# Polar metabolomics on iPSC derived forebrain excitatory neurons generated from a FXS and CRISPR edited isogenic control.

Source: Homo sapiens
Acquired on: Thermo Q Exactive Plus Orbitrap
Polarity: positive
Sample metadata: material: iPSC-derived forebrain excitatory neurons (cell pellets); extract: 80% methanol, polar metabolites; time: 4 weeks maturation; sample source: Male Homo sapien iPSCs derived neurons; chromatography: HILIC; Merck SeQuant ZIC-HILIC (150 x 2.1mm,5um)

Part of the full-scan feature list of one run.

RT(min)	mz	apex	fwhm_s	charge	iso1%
0.75	219.124	3.3e4	25	-	-
0.75	107.967	3.2e4	19	-	-
0.75	291.243	3.1e4	16	-	-
0.75	200.093	3.1e4	6	-	-
0.75	261.131	3.1e4	15	-	-
0.75	262.144	3.0e4	35	-	-
0.75	166.134	2.8e4	13	-	-
0.75	184.064	2.7e4	16	-	-
0.75	141.085	2.6e4	6	-	-
0.75	182.129	2.6e4	19	-	-
0.75	197.092	2.5e4	9	-	-
0.78	101.060	3.9e4	38	-	-
0.78	421.173	3.7e4	70	-	-
0.78	169.142	3.5e4	77	-	-
0.83	131.126	5.1e4	84	-	-
0.83	240.171	3.6e4	13	-	-
0.85	237.164	3.4e4	19	-	-
0.85	221.074	2.6e4	10	-	-
0.88	296.051	4.0e4	55	-	-
0.88	168.102	3.7e4	12	-	-
0.88	156.113	2.8e4	22	-	-
0.88	190.134	2.3e4	7	-	-
0.90	132.121	4.7e4	86	-	-
0.90	128.144	3.1e4	13	-	-
0.90	73.085	2.7e4	38	-	-
0.92	112.040	3.8e4	95	-	-
0.92	184.133	3.5e4	60	-	-
0.92	193.002	3.2e4	29	-	-
0.95	130.154	6.0e4	45	-	-
0.95	102.055	3.4e4	49	-	-
0.95	118.074	3.3e4	10	-	-
0.95	208.170	3.1e4	23	-	-
0.95	183.078	3.0e4	16	-	-
0.95	158.986	3.0e4	66	-	-
0.95	150.027	2.9e4	28	-	-
0.95	95.086	2.8e4	19	-	-
0.95	188.107	2.4e4	10	-	-
0.97	142.061	3.2e4	55	-	-
0.97	111.044	3.1e4	66	-	-
0.97	663.453	3.1e4	22	-	-
1.00	127.087	4.4e5	80	-	-
1.00	120.102	1.9e5	109	-	-
1.00	118.083	9.0e4	28	-	-
1.00	173.129	3.8e4	84	-	-
1.00	191.085	3.5e4	31	-	-
1.00	152.093	3.1e4	28	-	-
1.00	134.118	2.7e4	9	-	-
1.00	200.093	2.7e4	7	-	-
1.02	128.082	1.5e5	111	-	-
1.02	222.149	3.6e4	58	-	-
1.02	189.123	3.5e4	15	-	-
1.02	228.196	3.3e4	9	-	-
1.02	190.097	3.2e4	17	-	-
1.02	192.124	3.0e4	9	-	-
1.02	134.097	2.6e4	23	-	-
1.02	104.104	2.5e4	12	-	-
1.02	93.041	2.5e4	20	-	-
1.04	180.077	4.4e4	84	-	-
1.04	135.055	3.2e4	19	-	-
1.07	148.087	2.6e5	112	-	-
1.07	160.901	5.0e4	9	-	-
1.07	277.095	4.2e4	47	-	-
1.07	164.071	4.1e4	49	-	-
1.07	162.066	4.1e4	70	-	-
1.07	128.126	4.0e4	12	-	-
1.07	207.124	3.9e4	87	-	-
1.07	213.127	3.7e4	7	-	-
1.07	236.035	3.5e4	15	-	-
1.07	297.220	3.4e4	10	-	-
1.07	179.118	3.3e4	28	-	-
1.07	78.956	2.8e4	16	-	-
1.09	124.076	9.1e4	111	-	-
1.09	118.091	8.5e4	49	-	-
1.09	130.164	8.1e4	15	-	-
1.09	131.156	4.8e4	47	-	-
1.09	254.175	3.9e4	48	-	-
1.09	232.170	3.3e4	17	-	-
1.09	104.111	2.8e4	13	-	-
1.12	152.082	2.0e5	112	-	-
1.12	204.030	5.5e4	47	-	-
1.12	170.129	4.4e4	54	-	-
1.12	221.074	3.3e4	44	-	-
1.12	107.967	3.1e4	13	-	-
1.12	171.076	3.1e4	33	-	-
1.12	209.096	2.9e4	12	-	-
1.12	335.158	2.9e4	33	-	-
1.12	157.046	2.8e4	20	-	-
1.12	274.910	2.4e4	23	-	-
1.14	209.201	3.9e4	41	-	-
1.14	156.113	3.2e4	33	-	-
1.14	89.060	3.0e4	19	-	-
1.14	177.135	3.0e4	7	-	-
1.17	150.066	9.3e4	109	-	-
1.17	238.180	3.2e4	49	-	-
1.17	663.453	3.2e4	13	-	-
1.17	168.946	3.2e4	10	-	-
1.17	154.050	3.0e4	12	-	-
1.17	201.139	2.3e4	16	-	-
1.19	178.132	3.6e4	33	-	-
1.21	105.070	2.3e4	9	-	-
